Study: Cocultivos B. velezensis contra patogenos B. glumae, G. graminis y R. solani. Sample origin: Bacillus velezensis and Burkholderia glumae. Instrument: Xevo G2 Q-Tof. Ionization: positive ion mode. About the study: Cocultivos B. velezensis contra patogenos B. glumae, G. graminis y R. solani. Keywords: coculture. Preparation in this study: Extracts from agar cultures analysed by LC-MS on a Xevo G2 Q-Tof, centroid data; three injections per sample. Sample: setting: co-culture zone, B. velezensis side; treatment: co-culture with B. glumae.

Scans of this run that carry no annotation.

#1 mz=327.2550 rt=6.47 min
Peak  Product m/z  Relative intensity
1  209.876  999
2  227.885  165
3  181.092  101
4  227.900  97
5  211.876  90
6  137.018  85
7  189.132  79
8  105.073  76
9  315.197  72
10  228.887  68

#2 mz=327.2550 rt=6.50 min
Peak  Product m/z  Relative intensity
1  209.878  999
2  227.885  413
3  95.065  215
4  135.111  215
5  245.896  204
6  254.923  118
7  132.087  117
8  149.032  99
9  241.090  96
10  210.887  94

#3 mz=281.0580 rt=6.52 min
Peak  Product m/z  Relative intensity
1  167.996  999
2  136.026  155
3  158.095  147
4  135.018  142
5  106.078  139
6  248.993  133
7  159.076  105
8  242.097  98
9  250.972  87
10  123.014  86

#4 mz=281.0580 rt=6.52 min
Peak  Product m/z  Relative intensity
1  167.997  999
2  150.033  164
3  169.987  146
4  169.000  127
5  198.922  125
6  172.115  120
7  133.021  103
8  223.041  93
9  166.987  75
10  117.064  72

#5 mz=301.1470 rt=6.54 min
Peak  Product m/z  Relative intensity
1  165.982  999
2  166.985  386
3  108.006  223
4  122.009  183
5  224.045  86
6  102.037  83
7  138.972  77
8  167.974  77
9  267.012  73
10  135.018  51

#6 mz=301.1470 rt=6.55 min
Peak  Product m/z  Relative intensity
1  165.982  999
2  166.987  280
3  122.010  162
4  108.006  133
5  167.985  72
6  138.970  70
7  102.037  49
8  135.017  42
9  225.051  35
10  91.057  34

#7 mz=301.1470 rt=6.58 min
Peak  Product m/z  Relative intensity
1  165.981  999
2  166.988  266
3  122.010  187
4  108.005  137
5  267.012  76
6  138.971  64
7  167.976  63
8  268.014  48
9  257.117  36
10  132.999  34

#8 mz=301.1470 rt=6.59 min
Peak  Product m/z  Relative intensity
1  165.981  999
2  166.985  267
3  108.005  178
4  122.009  145
5  167.980  130
6  102.036  76
7  138.969  70
8  109.012  47
9  103.048  43
10  224.048  40

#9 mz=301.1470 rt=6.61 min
Peak  Product m/z  Relative intensity
1  165.980  999
2  166.986  463
3  108.006  267
4  260.134  148
5  122.007  139
6  267.015  111
7  118.084  100
8  94.996  75
9  108.034  75
10  275.124  72

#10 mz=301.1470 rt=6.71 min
Peak  Product m/z  Relative intensity
1  242.054  999
2  244.047  715
3  157.090  524
4  228.022  473
5  202.002  464
6  192.063  398
7  172.115  336
8  275.123  288
9  246.045  260
10  167.036  256

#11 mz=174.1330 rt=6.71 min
Peak  Product m/z  Relative intensity
1  144.086  999
2  130.071  780
3  118.064  758
4  117.063  692
5  145.091  359
6  143.075  345
7  93.059  340
8  158.105  328
9  132.083  326
10  115.058  227

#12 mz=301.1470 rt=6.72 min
Peak  Product m/z  Relative intensity
1  244.051  999
2  201.998  406
3  172.113  379
4  192.063  343
5  207.086  279
6  165.035  277
7  214.006  268
8  206.082  228
9  242.049  197
10  194.057  196

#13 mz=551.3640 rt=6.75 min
Peak  Product m/z  Relative intensity
1  551.363  999
2  465.257  150
3  127.040  36
4  466.260  35
5  156.079  24
6  479.269  24
7  199.098  20
8  425.229  15
9  284.180  14
10  111.049  14

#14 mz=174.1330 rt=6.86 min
Peak  Product m/z  Relative intensity
1  144.085  999
2  158.099  473
3  117.061  465
4  91.059  248
5  130.071  247
6  159.116  203
7  132.090  171
8  143.080  171
9  90.047  168
10  92.052  155

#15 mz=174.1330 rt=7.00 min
Peak  Product m/z  Relative intensity
1  144.084  999
2  117.061  526
3  130.068  460
4  158.101  364
5  91.057  325
6  118.068  240
7  132.082  225
8  143.077  198
9  145.089  169
10  115.057  132

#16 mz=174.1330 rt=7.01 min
Peak  Product m/z  Relative intensity
1  144.084  999
2  130.068  510
3  158.100  458
4  117.061  455
5  91.057  344
6  118.068  267
7  132.084  225
8  143.076  209
9  145.089  164
10  115.057  152

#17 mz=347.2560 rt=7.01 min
Peak  Product m/z  Relative intensity
1  174.132  999
2  132.084  327
3  158.100  136
4  144.085  128
5  175.135  108
6  159.108  98
7  118.069  94
8  347.255  93
9  317.206  90
10  145.091  68

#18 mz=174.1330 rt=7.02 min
Peak  Product m/z  Relative intensity
1  144.084  999
2  130.068  581
3  117.061  464
4  158.100  406
5  143.077  236
6  115.057  204
7  91.057  199
8  118.068  184
9  132.083  179
10  145.089  156

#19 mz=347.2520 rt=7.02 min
Peak  Product m/z  Relative intensity
1  174.132  999
2  132.084  332
3  158.100  162
4  144.084  134
5  175.135  123
6  347.254  120
7  159.107  110
8  317.206  101
9  118.068  95
10  145.092  78

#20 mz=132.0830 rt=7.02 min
Peak  Product m/z  Relative intensity
1  117.060  999
2  130.070  435
3  89.043  346
4  90.049  230
5  132.084  188
6  91.057  180
7  116.058  169
8  119.039  140
9  92.027  126
10  77.045  118

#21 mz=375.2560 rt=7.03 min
Peak  Product m/z  Relative intensity
1  375.256  999
2  316.227  131
3  157.070  112
4  120.081  79
5  224.155  75
6  168.969  66
7  194.098  64
8  175.097  60
9  190.142  51
10  135.050  42

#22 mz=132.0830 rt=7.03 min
Peak  Product m/z  Relative intensity
1  117.059  999
2  89.041  342
3  90.049  251
4  130.071  152
5  115.056  142
6  91.056  127
7  118.064  115
8  88.885  85
9  77.042  66
10  104.056  53

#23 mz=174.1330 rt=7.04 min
Peak  Product m/z  Relative intensity
1  144.084  999
2  130.068  591
3  158.100  490
4  117.061  474
5  143.076  272
6  91.058  216
7  118.067  210
8  132.084  178
9  115.057  178
10  145.089  157

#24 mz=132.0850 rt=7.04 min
Peak  Product m/z  Relative intensity
1  117.060  999
2  89.041  359
3  90.050  202
4  103.057  136
5  105.072  119
6  93.059  73
7  92.029  71
8  104.066  69
9  91.058  68
10  118.066  67

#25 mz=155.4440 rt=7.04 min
Peak  Product m/z  Relative intensity
1  115.057  999
2  143.077  920
3  91.059  317
4  116.065  285
5  142.068  152
6  127.059  148
7  128.057  140
8  89.042  129
9  117.061  104
10  144.082  90

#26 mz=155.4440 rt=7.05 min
Peak  Product m/z  Relative intensity
1  143.078  999
2  115.057  851
3  91.056  543
4  142.070  317
5  116.062  186
6  77.040  170
7  90.047  170
8  127.057  144
9  144.080  120
10  130.070  105

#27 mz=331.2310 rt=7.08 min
Peak  Product m/z  Relative intensity
1  301.175  999
2  158.098  512
3  302.177  288
4  316.196  283
5  315.193  265
6  300.167  170
7  171.110  155
8  285.141  117
9  286.145  116
10  184.116  85

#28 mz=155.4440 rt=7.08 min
Peak  Product m/z  Relative intensity
1  115.056  999
2  143.075  622
3  91.056  552
4  142.069  311
5  116.064  177
6  128.068  158
7  129.075  135
8  141.055  131
9  127.058  119
10  118.067  109

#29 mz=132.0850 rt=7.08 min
Peak  Product m/z  Relative intensity
1  117.060  999
2  89.041  257
3  90.049  228
4  130.067  174
5  92.029  111
6  79.063  92
7  91.054  68
8  116.066  59
9  115.057  42
10  100.958  36

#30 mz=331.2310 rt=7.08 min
Peak  Product m/z  Relative intensity
1  301.175  999
2  315.187  520
3  316.196  404
4  158.100  359
5  171.109  284
6  300.167  176
7  302.171  158
8  275.160  150
9  184.113  137
10  285.140  112

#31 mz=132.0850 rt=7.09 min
Peak  Product m/z  Relative intensity
1  117.060  999
2  89.042  534
3  90.049  404
4  93.062  171
5  115.058  145
6  130.068  112
7  118.070  110
8  77.045  101
9  98.966  84
10  119.040  79

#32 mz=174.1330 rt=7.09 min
Peak  Product m/z  Relative intensity
1  144.084  999
2  130.069  515
3  117.062  476
4  158.100  407
5  143.077  201
6  118.068  193
7  132.084  175
8  91.058  159
9  145.089  117
10  131.074  115

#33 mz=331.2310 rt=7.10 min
Peak  Product m/z  Relative intensity
1  301.176  999
2  315.187  728
3  158.100  687
4  171.107  493
5  316.201  233
6  184.115  178
7  302.182  176
8  303.184  169
9  243.104  167
10  185.124  140

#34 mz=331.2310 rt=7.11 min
Peak  Product m/z  Relative intensity
1  301.178  999
2  315.192  689
3  158.102  411
4  302.177  359
5  156.093  277
6  316.189  173
7  287.163  167
8  171.111  133
9  157.092  124
10  186.126  120

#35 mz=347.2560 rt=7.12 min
Peak  Product m/z  Relative intensity
1  174.132  999
2  132.084  277
3  175.136  121
4  158.099  117
5  347.254  93
6  159.109  90
7  144.084  85
8  317.206  82
9  118.068  74
10  145.092  64

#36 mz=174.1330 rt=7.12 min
Peak  Product m/z  Relative intensity
1  144.085  999
2  130.068  565
3  117.062  393
4  91.058  352
5  158.101  335
6  118.067  276
7  132.084  235
8  115.059  191
9  143.077  163
10  145.090  157

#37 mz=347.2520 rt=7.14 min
Peak  Product m/z  Relative intensity
1  174.132  999
2  132.084  239
3  158.101  152
4  175.136  124
5  144.085  119
6  317.206  99
7  347.255  78
8  145.092  71
9  159.108  68
10  117.063  59

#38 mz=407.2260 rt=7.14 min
Peak  Product m/z  Relative intensity
1  203.112  999
2  407.229  339
3  188.088  215
4  109.105  149
5  93.075  114
6  204.121  114
7  217.129  113
8  121.105  102
9  149.137  95
10  135.120  94

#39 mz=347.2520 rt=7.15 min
Peak  Product m/z  Relative intensity
1  174.132  999
2  132.084  257
3  158.099  118
4  144.085  90
5  317.207  84
6  159.109  80
7  175.136  79
8  347.256  78
9  145.092  76
10  118.067  76

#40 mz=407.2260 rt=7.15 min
Peak  Product m/z  Relative intensity
1  203.112  999
2  407.225  294
3  188.090  182
4  107.089  137
5  191.109  131
6  121.104  80
7  189.091  77
8  135.120  63
9  95.090  61
10  69.070  56

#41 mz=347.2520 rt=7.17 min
Peak  Product m/z  Relative intensity
1  174.131  999
2  158.100  201
3  132.084  200
4  175.133  137
5  317.207  123
6  159.109  103
7  347.252  103
8  120.083  101
9  144.086  88
10  118.068  78

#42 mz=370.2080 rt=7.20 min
Peak  Product m/z  Relative intensity
1  149.027  999
2  238.055  365
3  212.073  190
4  240.069  183
5  211.067  82
6  121.031  74
7  239.059  61
8  150.030  47
9  241.071  43
10  183.072  34

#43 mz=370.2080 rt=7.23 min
Peak  Product m/z  Relative intensity
1  149.027  999
2  238.053  325
3  212.074  184
4  240.069  167
5  211.066  93
6  121.032  82
7  150.029  57
8  239.058  52
9  198.061  34
10  250.090  32

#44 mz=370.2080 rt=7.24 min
Peak  Product m/z  Relative intensity
1  149.027  999
2  238.055  222
3  212.075  161
4  240.071  142
5  121.031  110
6  150.031  78
7  211.068  57
8  239.063  57
9  93.035  24
10  268.103  21

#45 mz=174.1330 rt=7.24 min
Peak  Product m/z  Relative intensity
1  144.084  999
2  130.069  524
3  117.061  498
4  158.100  468
5  91.058  312
6  118.068  241
7  143.077  218
8  132.083  210
9  145.091  163
10  131.073  140

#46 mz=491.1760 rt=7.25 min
Peak  Product m/z  Relative intensity
1  174.131  999
2  93.072  234
3  144.101  172
4  345.188  172
5  229.136  155
6  291.141  146
7  132.087  125
8  347.246  114
9  308.260  107
10  312.971  104

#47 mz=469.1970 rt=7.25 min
Peak  Product m/z  Relative intensity
1  149.027  999
2  235.102  127
3  121.032  124
4  383.121  61
5  297.046  49
6  150.031  40
7  217.089  36
8  69.073  28
9  132.024  27
10  104.029  26

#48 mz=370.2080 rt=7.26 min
Peak  Product m/z  Relative intensity
1  149.027  999
2  238.056  222
3  212.074  175
4  240.071  163
5  211.070  109
6  121.031  95
7  150.029  65
8  183.074  43
9  239.061  40
10  93.041  33

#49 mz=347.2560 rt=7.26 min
Peak  Product m/z  Relative intensity
1  174.132  999
2  132.084  312
3  158.100  134
4  175.135  110
5  144.084  102
6  347.254  99
7  159.106  92
8  317.206  84
9  145.092  68
10  118.069  65

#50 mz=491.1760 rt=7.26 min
Peak  Product m/z  Relative intensity
1  174.134  999
2  356.347  243
3  145.101  207
4  276.144  195
5  219.093  185
6  132.083  183
7  214.167  130
8  131.056  87
9  275.167  75
10  77.044  70

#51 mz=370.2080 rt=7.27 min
Peak  Product m/z  Relative intensity
1  149.027  999
2  238.055  296
3  240.071  231
4  121.033  169
5  212.077  150
6  239.056  90
7  198.061  65
8  93.038  49
9  150.032  39
10  199.962  37

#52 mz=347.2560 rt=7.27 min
Peak  Product m/z  Relative intensity
1  174.132  999
2  132.084  327
3  158.100  134
4  144.085  123
5  175.135  122
6  347.254  121
7  159.107  98
8  317.207  86
9  118.068  79
10  145.092  76

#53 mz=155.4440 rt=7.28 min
Peak  Product m/z  Relative intensity
1  115.058  999
2  143.078  924
3  91.059  385
4  142.073  333
5  89.043  322
6  130.069  309
7  144.084  274
8  116.067  216
9  116.051  213
10  127.054  170

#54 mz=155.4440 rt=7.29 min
Peak  Product m/z  Relative intensity
1  115.058  999
2  143.077  623
3  116.064  397
4  144.083  276
5  127.058  256
6  91.058  252
7  128.068  234
8  141.072  162
9  140.059  134
10  113.042  104

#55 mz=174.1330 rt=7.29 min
Peak  Product m/z  Relative intensity
1  144.084  999
2  130.069  587
3  117.061  556
4  158.100  446
5  91.058  260
6  143.077  258
7  118.068  247
8  132.084  224
9  115.058  193
10  145.089  161

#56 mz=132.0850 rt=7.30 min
Peak  Product m/z  Relative intensity
1  117.060  999
2  89.042  496
3  90.049  348
4  130.070  279
5  91.058  141
6  105.070  140
7  132.084  137
8  103.057  124
9  77.042  116
10  93.062  98

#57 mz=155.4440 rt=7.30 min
Peak  Product m/z  Relative intensity
1  115.057  999
2  143.078  899
3  128.062  323
4  91.057  289
5  144.082  206
6  131.066  130
7  127.060  124
8  117.060  118
9  116.065  101
10  129.070  91

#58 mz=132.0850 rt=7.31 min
Peak  Product m/z  Relative intensity
1  117.060  999
2  90.050  409
3  89.042  342
4  91.058  269
5  103.058  267
6  105.075  225
7  102.049  162
8  119.041  155
9  118.062  150
10  115.057  105

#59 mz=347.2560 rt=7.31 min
Peak  Product m/z  Relative intensity
1  174.132  999
2  132.084  348
3  158.100  132
4  144.084  130
5  159.107  116
6  175.136  109
7  118.069  98
8  347.255  96
9  317.207  89
10  145.091  73

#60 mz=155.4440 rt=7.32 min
Peak  Product m/z  Relative intensity
1  143.076  999
2  115.057  922
3  116.063  233
4  142.071  211
5  127.059  208
6  91.058  179
7  128.062  168
8  117.061  151
9  130.068  98
10  144.079  82
